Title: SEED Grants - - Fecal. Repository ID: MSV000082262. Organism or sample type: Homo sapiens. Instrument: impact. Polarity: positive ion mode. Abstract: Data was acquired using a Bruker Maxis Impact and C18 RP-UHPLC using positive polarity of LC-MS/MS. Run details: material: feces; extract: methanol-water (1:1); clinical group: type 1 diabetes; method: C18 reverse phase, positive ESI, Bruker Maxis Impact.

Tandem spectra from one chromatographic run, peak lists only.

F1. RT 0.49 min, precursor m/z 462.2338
120.080/999|121.084/96|131.049/43|149.059/67|166.086/885|167.090/111

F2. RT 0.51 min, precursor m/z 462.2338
120.080/999|121.083/106|131.049/43|149.059/51|166.086/849|167.089/97

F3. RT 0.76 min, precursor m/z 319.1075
112.990/45|136.075/111|137.081/100|141.021/186|151.050/84|157.083/92|159.033/306|167.001/190|168.047/137|177.045/166|185.011/582|191.060/88|203.023/999|204.027/71|207.053/90|209.071/87|211.086/166|212.091/41|221.032/709|222.036/50|223.088/51|229.099/167|255.081/122|257.093/120|301.118/300|302.122/47|317.119/72

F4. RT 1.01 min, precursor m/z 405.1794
129.017/47|175.033/47|181.054/137|183.099/41|188.071/64|199.064/570|200.066/53|217.074/999|218.078/108|227.060/126|233.072/47|235.085/307|236.090/40|245.069/814|246.072/75|251.079/42|259.091/40|261.055/51|263.080/413|277.094/57|341.163/77

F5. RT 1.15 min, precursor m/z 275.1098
84.960/49|130.066/75|130.121/50|139.038/53|140.107/71|144.081/106|146.059/85|149.009/61|152.956/51|154.064/58|156.081/116|168.081/74|170.059/55|177.038/68|185.047/60|186.089/110|187.027/66|198.931/106|199.087/52|201.045/104|205.042/67|216.941/171|217.104/137|234.952/999|235.951/157|252.962/218|259.112/139|275.109/355

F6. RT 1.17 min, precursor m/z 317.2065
72.082/69|83.049/48|101.060/155|105.033/309|110.069/74|111.071/41|114.066/41|149.059/815|150.061/97|154.122/426|157.083/159|170.118/79|172.133/999|173.136/93|181.087/49|191.023/50|209.080/40|301.121/157|315.179/55|317.207/51

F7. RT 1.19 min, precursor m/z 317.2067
72.082/90|101.059/114|105.033/300|110.071/45|149.060/705|150.063/71|154.123/359|157.083/134|170.118/102|172.133/999|173.137/80|301.120/111|317.205/68

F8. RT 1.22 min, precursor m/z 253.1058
84.077/59|100.076/115|105.033/107|139.040/80|141.021/77|143.037/83|157.016/72|159.032/173|161.049/65|163.120/100|174.986/102|175.121/72|177.040/94|185.048/166|190.124/63|193.133/250|198.930/121|203.059/199|211.028/59|216.941/176|218.128/71|227.025/58|229.041/116|234.951/999|235.951/80|236.957/78|247.050/131|253.107/76

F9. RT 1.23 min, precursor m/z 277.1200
123.079/49|124.112/61|130.064/62|130.999/53|140.108/81|144.080/114|146.059/82|149.023/129|156.078/105|157.018/46|158.093/51|167.034/47|168.079/80|169.084/57|172.075/54|184.075/67|186.088/155|198.931/94|199.087/47|202.085/58|203.058/64|216.943/243|234.951/999|235.951/156|252.962/258|253.960/46|259.114/186|260.109/55

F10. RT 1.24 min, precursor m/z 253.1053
84.961/58|100.074/52|105.033/127|110.072/88|137.061/51|139.038/51|141.022/106|143.037/87|145.015/83|159.031/67|163.076/65|167.036/65|174.985/83|175.122/84|185.049/115|187.031/51|193.133/220|198.933/87|203.059/208|211.029/58|215.019/52|216.940/123|229.038/112|234.951/999|235.954/56|236.948/75|247.050/54|253.104/63

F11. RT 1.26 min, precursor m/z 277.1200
84.081/44|130.066/70|131.001/49|140.108/197|144.079/71|149.020/109|152.953/42|156.079/85|168.079/123|172.078/53|174.985/75|175.028/44|177.033/65|185.049/53|186.089/132|188.073/44|198.931/75|199.090/44|203.060/63|216.941/143|219.053/63|234.952/999|235.950/90|236.955/94|252.961/270|259.115/123|277.122/42

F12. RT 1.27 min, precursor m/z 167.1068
79.054/65|81.035/62|84.960/999|97.065/48|102.969/204|105.036/108|105.073/113|107.083/50|109.063/64|120.980/95|123.043/52
